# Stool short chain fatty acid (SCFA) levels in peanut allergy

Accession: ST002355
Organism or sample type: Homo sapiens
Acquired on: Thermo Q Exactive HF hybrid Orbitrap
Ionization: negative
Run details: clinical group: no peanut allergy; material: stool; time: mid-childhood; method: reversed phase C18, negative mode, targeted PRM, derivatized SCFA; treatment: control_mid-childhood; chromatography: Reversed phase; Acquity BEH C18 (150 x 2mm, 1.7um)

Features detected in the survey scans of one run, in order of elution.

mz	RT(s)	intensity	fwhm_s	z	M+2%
307.105	364	7.6e3	2	-	-
353.857	364	6.7e3	2	-	-
235.020	364	6.7e3	9	-	-
305.074	364	6.0e3	2	-	-
175.018	364	5.8e3	3	-	-
314.082	364	1.3e4	3	-	-
433.872	364	1.1e4	65	-	-
198.885	364	6.0e3	9	-	-
334.066	365	1.4e4	3	-	-
207.984	365	1.0e4	8	-	-
218.982	365	7.4e3	25	-	-
290.854	365	6.3e3	3	-	-
358.820	365	6.1e3	3	-	-
217.884	365	5.9e3	9	-	-
191.931	365	5.6e3	4	-	-
159.981	365	9.1e3	23	-	-
174.997	365	8.0e3	12	-	-
186.934	365	7.1e3	15	-	-
153.996	365	1.0e4	3	-	-
200.890	365	6.1e3	3	-	-
240.903	365	5.6e3	5	-	-
317.945	365	7.3e3	19	-	-
206.843	366	5.8e3	2	-	-
296.089	366	5.8e3	2	-	-
291.074	366	7.8e3	3	-	-
353.856	366	7.7e3	4	-	-
229.937	366	7.3e3	48	-	-
323.100	366	6.7e3	2	-	-
154.898	366	6.2e3	4	-	-
161.849	367	7.2e3	36	-	-
389.124	367	6.8e3	2	-	-
155.865	367	1.2e4	35	-	-
261.135	367	1.0e4	25	-	-
263.856	367	5.7e3	5	-	-
175.924	367	5.7e3	9	-	-
258.819	368	5.8e3	4	-	-
191.019	368	7.0e3	25	-	-
179.034	368	6.2e3	11	-	-
199.002	368	5.9e3	10	-	-
235.862	368	2.7e4	7	-	-
332.933	368	7.1e3	8	-	-
174.997	368	9.5e3	8	-	-
253.031	369	6.0e3	4	-	-
421.011	369	1.2e4	2	-	-
419.013	369	1.6e4	3	-	-
352.163	370	7.8e3	2	-	-
311.852	370	8.1e3	37	-	-
353.857	370	6.4e3	4	-	-
397.826	370	6.0e3	6	-	-
250.047	370	7.3e3	3	-	-
210.983	370	6.6e3	11	-	-
207.984	371	8.8e3	6	-	-
235.991	371	2.4e4	5	-	-
320.064	371	2.4e4	3	-	-
381.933	371	1.2e4	3	-	-
241.102	371	1.1e4	3	-	-
258.065	371	7.8e3	2	-	-
295.042	371	5.7e3	3	-	-
363.029	371	5.6e3	8	-	-
325.056	371	1.5e4	3	-	-
293.045	371	1.1e4	2	-	-
358.820	371	6.5e3	2	-	-
236.759	371	6.3e3	7	-	-
375.004	371	5.8e3	2	-	-
391.962	371	6.3e3	2	-	-
383.930	371	5.9e3	3	-	-
174.828	371	5.9e3	5	-	-
238.083	372	1.8e4	3	-	-
357.954	372	6.6e3	2	-	-
242.875	372	6.7e3	6	-	-
381.020	372	5.8e3	3	-	-
292.909	372	7.0e3	30	-	-
172.831	372	6.4e3	12	-	-
219.931	372	6.9e3	28	-	-
152.978	372	5.7e3	3	-	-
295.882	373	7.4e3	62	-	-
290.991	374	5.6e3	11	-	-
304.918	374	1.4e4	52	-	-
174.998	374	9.7e3	7	-	-
288.937	374	7.1e3	17	-	-
218.982	374	6.9e3	15	-	-
191.931	374	6.1e3	7	-	-
353.857	374	7.2e3	19	-	-
211.003	375	7.4e3	38	-	-
291.110	375	1.8e4	3	-	-
259.910	375	6.1e3	4	-	-
174.828	375	5.9e3	9	-	-
309.084	375	7.8e3	3	-	-
195.907	375	6.6e3	4	-	-
336.168	375	1.2e4	3	-	-
236.001	375	7.8e3	62	-	-
168.991	375	6.9e3	53	-	-
363.870	375	6.0e3	18	-	-
247.004	375	5.8e3	12	-	-
302.079	376	5.8e3	3	-	-
207.985	376	9.3e3	4	-	-
235.991	376	2.6e4	4	-	-
322.152	376	1.0e4	2	-	-
235.859	376	9.6e3	1	-	-
195.927	376	6.3e3	5	-	-
187.894	376	5.9e3	8	-	-
265.031	377	5.8e3	9	-	-
235.862	377	2.7e4	10	-	-
323.100	377	2.0e4	3	-	-
186.914	377	6.3e3	23	-	-
242.080	377	5.7e3	13	-	-
323.014	377	5.8e3	4	-	-
164.035	378	5.8e3	29	-	-
257.919	378	5.6e3	5	-	-
287.079	378	2.1e4	3	-	-
174.997	378	8.4e3	10	-	-
159.065	378	6.6e3	26	-	-
320.118	378	5.7e3	2	-	-
333.899	378	9.8e3	35	-	-
296.891	378	7.6e3	37	-	-
183.006	378	6.5e3	11	-	-
236.912	378	5.7e3	15	-	-
321.943	379	6.0e3	8	-	-
250.047	379	7.7e3	2	-	-
282.073	380	2.4e4	3	-	-
279.110	380	2.1e4	3	-	-
429.860	380	7.1e3	52	-	-
155.012	380	6.1e3	16	-	-
272.921	380	5.7e3	6	-	-
263.150	380	1.1e4	39	-	-
196.941	380	7.4e3	25	-	-
207.984	380	9.2e3	8	-	-
154.991	381	5.9e3	16	-	-
227.913	381	5.8e3	3	-	-
278.079	381	1.8e4	3	-	-
337.116	381	1.3e4	3	-	-
181.011	381	6.6e3	37	-	-
304.914	381	1.3e4	12	-	-
266.079	381	7.1e3	3	-	-
378.779	381	6.1e3	20	-	-
184.897	381	6.0e3	9	-	-
234.052	381	7.0e3	2	-	-
235.990	382	2.6e4	8	-	-
201.018	382	5.7e3	2	-	-
369.906	382	6.7e3	12	-	-
179.892	382	6.2e3	11	-	-
229.901	382	5.9e3	19	-	-
234.929	382	5.7e3	20	-	-
242.875	383	7.5e3	20	-	-
193.050	383	7.4e3	7	-	-
212.997	383	6.4e3	3	-	-
236.878	383	5.7e3	8	-	-
297.001	383	6.6e3	9	-	-
318.875	383	6.3e3	22	-	-
192.993	383	6.0e3	3	-	-
359.872	383	5.7e3	3	-	-
256.890	384	6.1e3	11	-	-
243.009	384	6.8e3	17	-	-
345.038	385	5.6e3	14	-	-
210.983	385	5.7e3	15	-	-
174.998	385	1.1e4	7	-	-
235.862	386	2.5e4	10	-	-
360.046	386	8.7e3	3	-	-
155.032	386	6.4e3	5	-	-
377.844	386	7.0e3	27	-	-
269.046	387	1.8e4	3	-	-
220.988	387	5.8e3	2	-	-
273.924	387	5.7e3	12	-	-
308.998	388	1.3e4	12	-	-
151.039	388	1.2e4	4	-	-
249.964	388	8.2e3	59	-	-
191.019	388	5.9e3	2	-	-
264.063	388	3.2e4	3	-	-
211.003	388	6.9e3	7	-	-
207.984	388	9.0e3	8	-	-
240.911	388	6.0e3	5	-	-
152.978	389	6.0e3	17	-	-
240.903	389	5.6e3	11	-	-
252.099	390	9.7e3	4	-	-
235.991	390	2.7e4	7	-	-
326.989	390	7.8e3	3	-	-
165.055	390	7.5e3	45	-	-
379.821	390	6.9e3	25	-	-
323.014	390	5.9e3	7	-	-
315.028	391	6.1e3	9	-	-
196.894	391	6.7e3	20	-	-
292.909	391	6.3e3	11	-	-
221.842	391	6.3e3	20	-	-
195.005	391	5.9e3	11	-	-
206.057	391	1.4e4	3	-	-
196.941	391	5.8e3	8	-	-
327.860	391	5.7e3	2	-	-
364.200	392	6.1e3	2	-	-
150.998	392	5.7e3	7	-	-
288.937	392	6.2e3	33	-	-
187.894	392	5.8e3	5	-	-
359.872	392	6.1e3	8	-	-
179.034	393	6.4e3	11	-	-
235.861	393	2.5e4	5	-	-
174.997	393	1.1e4	13	-	-
191.019	394	6.7e3	14	-	-
202.918	395	5.6e3	2	-	-
333.018	395	5.8e3	8	-	-
355.004	395	5.7e3	5	-	-
238.083	395	1.3e4	3	-	-
166.926	395	9.1e3	44	-	-
184.897	395	6.9e3	10	-	-
242.014	395	6.5e3	58	-	-
267.887	395	5.9e3	6	-	-
254.892	395	7.3e3	20	-	-
323.114	395	6.0e3	2	-	-
231.871	395	5.8e3	2	-	-
337.116	396	3.4e4	3	1	-
235.991	396	2.6e4	4	-	-
352.071	396	1.4e4	3	-	-
272.899	396	1.1e4	65	-	-
370.887	396	5.8e3	4	-	-
379.090	397	8.5e3	3	-	-
280.094	397	2.9e4	3	-	-
235.860	397	2.3e4	3	-	-
384.082	397	7.0e3	2	-	-
299.115	397	6.3e3	1	-	-
209.079	397	6.2e3	4	-	-
309.964	398	3.2e4	3	-	-
299.935	398	2.3e4	3	-	-
265.911	398	2.3e4	66	-	-
235.863	398	2.1e4	3	-	-
252.099	398	1.4e4	4	-	-
327.860	398	6.1e3	4	-	-
211.046	398	1.4e4	3	-	-
301.932	398	6.5e3	2	-	-
289.906	398	1.7e4	3	-	-
291.903	399	1.1e4	3	-	-
180.813	399	6.1e3	4	-	-
266.115	399	8.4e3	3	-	-
263.015	399	5.9e3	7	-	-
207.984	400	9.3e3	10	-	-
219.045	400	6.7e3	29	-	-
235.990	400	2.4e4	6	-	-
234.052	400	1.9e4	3	-	-
225.107	400	7.9e3	55	-	-
201.802	400	5.7e3	7	-	-
184.897	401	6.3e3	8	-	-
240.911	401	7.9e3	18	-	-
353.857	401	6.8e3	8	-	-
318.875	401	6.3e3	10	-	-
253.031	401	6.2e3	36	-	-
238.047	402	1.3e4	3	-	-
315.028	402	6.5e3	6	-	-
321.943	402	5.9e3	4	-	-
369.906	402	5.9e3	7	-	-
235.862	403	2.4e4	6	-	-
442.895	403	6.3e3	32	-	-
209.079	403	6.7e3	8	-	-
273.924	404	5.7e3	12	-	-
345.865	404	5.7e3	9	-	-
154.014	405	1.7e4	4	-	-
321.018	405	6.1e3	10	-	-
292.131	405	1.5e4	3	-	-
442.130	405	7.4e3	3	-	-
282.129	405	6.3e3	5	-	-
305.007	406	5.9e3	2	-	-
249.032	406	1.2e4	3	-	-
216.937	406	8.8e3	63	-	-
183.007	406	6.0e3	5	-	-
365.111	406	5.9e3	2	-	-
487.170	407	1.5e4	2	-	-
327.860	407	5.9e3	6	-	-
181.009	407	1.2e4	30	-	-
179.841	407	6.8e3	5	-	-
359.872	407	5.9e3	5	-	-
191.019	407	7.0e3	8	-	-
360.140	407	5.6e3	2	-	-
357.121	408	1.1e4	3	-	-
287.016	408	7.3e3	6	-	-
222.899	408	6.4e3	53	-	-
165.030	409	1.3e4	4	-	-
152.996	409	7.2e3	33	-	-
333.018	409	6.9e3	4	-	-
362.941	409	7.4e3	36	-	-
211.003	409	5.9e3	14	-	-
252.063	409	7.6e3	4	-	-
279.110	409	6.4e3	2	-	-
269.103	409	6.4e3	8	-	-
177.844	409	6.1e3	2	-	-
187.038	410	1.2e4	49	-	-
334.141	410	9.1e3	4	-	-
280.094	410	6.4e3	2	-	-
152.978	410	5.7e3	14	-	-
169.049	410	5.8e3	17	-	-
333.938	410	5.8e3	11	-	-
195.025	410	1.0e4	20	-	-
325.185	410	9.5e3	10	-	-
175.968	411	8.9e3	3	-	-
399.010	411	8.9e3	12	-	-
242.990	411	8.7e3	23	-	-
243.009	411	8.4e3	22	-	-
173.003	411	1.3e4	8	-	-
324.084	411	1.2e4	2	-	-
155.012	411	8.1e3	14	-	-
232.915	411	3.1e4	161	-	-
236.759	411	1.4e4	4	-	-
341.005	411	1.2e4	5	-	-
374.907	412	1.7e4	21	-	-
233.004	412	1.4e4	3	-	-
174.914	412	1.1e4	2	-	-
455.123	412	1.5e4	2	-	-
290.991	412	1.4e4	2	-	-
305.023	412	1.1e4	3	-	-
150.998	412	8.1e3	14	-	-
235.861	412	2.5e4	9	-	-
473.113	412	2.1e4	2	-	-
272.981	412	1.9e4	5	-	-
314.998	412	1.7e4	3	-	-
260.004	412	1.4e4	3	-	-
321.032	413	2.9e4	3	-	-
328.101	413	2.4e4	5	-	-
271.021	413	2.3e4	7	-	-
237.035	413	2.2e4	3	-	-
415.986	413	1.8e4	5	-	-
169.091	413	1.7e4	3	-	-
494.002	413	1.7e4	2	-	-
174.998	413	1.7e4	5	-	-
251.007	413	1.7e4	3	-	-
190.947	413	1.6e4	3	-	-
459.098	413	9.4e3	3	-	-
461.177	413	2.9e4	4	-	-
349.013	413	2.6e4	3	-	-
234.912	413	1.9e4	9	-	-
236.999	413	1.9e4	8	-	-
391.110	413	1.8e4	5	-	-
300.902	413	1.6e4	102	-	-
367.004	413	1.6e4	4	-	-
488.130	413	1.6e4	3	-	-
336.859	413	1.4e4	2	-	-
293.031	413	1.4e4	5	-	-
185.081	413	1.3e4	5	-	-
441.107	413	1.1e4	2	-	-
252.075	413	2.9e4	4	-	-
254.990	413	2.8e4	4	-	-
251.148	413	1.9e4	4	-	-
195.005	413	1.8e4	3	-	-
289.120	413	1.7e4	5	-	-
388.012	413	1.6e4	5	-	-
443.866	413	1.3e4	5	-	-
224.999	414	2.7e4	11	-	-
239.015	414	2.3e4	8	-	-
199.007	414	2.1e4	12	-	-
359.104	414	1.7e4	4	-	-
207.008	414	1.4e4	8	-	-
170.986	414	1.4e4	4	-	-
295.028	414	1.1e4	2	-	-
182.921	414	3.1e4	2	-	-
235.990	414	3.0e4	20	-	-
153.052	414	2.7e4	5	-	-
274.996	414	2.4e4	76	-	-
373.119	414	2.4e4	2	-	-
356.032	414	1.5e4	2	-	-
306.997	414	1.2e4	4	-	-
301.012	414	3.1e4	6	-	-
210.073	414	2.7e4	3	-	-
319.002	414	2.5e4	4	-	-
196.947	414	2.1e4	5	-	-
301.120	414	2.0e4	4	-	-
220.913	414	1.9e4	136	-	-
181.009	414	1.8e4	8	-	-
349.995	414	1.8e4	5	-	-
294.954	414	1.7e4	11	-	-
350.859	414	1.6e4	67	-	-
211.092	415	2.1e4	3	-	-
218.988	415	2.0e4	29	-	-
152.046	415	1.7e4	2	-	-
196.921	415	2.2e4	71	-	-
331.023	415	1.6e4	7	-	-
186.929	415	1.5e4	2	-	-
235.003	415	1.3e4	5	-	-
326.009	415	2.8e4	4	-	-
404.147	415	2.1e4	2	-	-
314.993	415	1.9e4	3	-	-
325.862	415	1.7e4	4	-	-
180.899	415	1.7e4	4	-	-
160.841	415	1.7e4	31	-	-
186.888	415	1.2e4	23	-	-
332.938	416	3.0e4	4	-	-
334.935	416	2.1e4	3	-	-
228.908	416	1.7e4	3	-	-
375.878	416	1.4e4	8	-	-
154.995	416	1.4e4	5	-	-
479.092	416	1.2e4	2	-	-
157.050	416	8.3e3	41	-	-
477.096	416	3.2e4	3	-	-
308.959	416	2.4e4	4	-	-
209.919	416	9.7e3	2	-	-
453.130	416	2.5e4	2	-	-
250.995	416	2.4e4	47	-	-
417.153	416	2.2e4	2	-	-
162.019	416	2.1e4	54	-	-
305.967	416	2.0e4	2	-	-
165.066	416	1.6e4	4	-	-
236.759	416	1.5e4	4	-	-
307.875	416	1.5e4	4	-	-
311.834	416	1.4e4	20	-	-
320.891	416	1.3e4	39	-	-
227.011	416	1.2e4	4	-	-
324.859	416	1.2e4	20	-	-
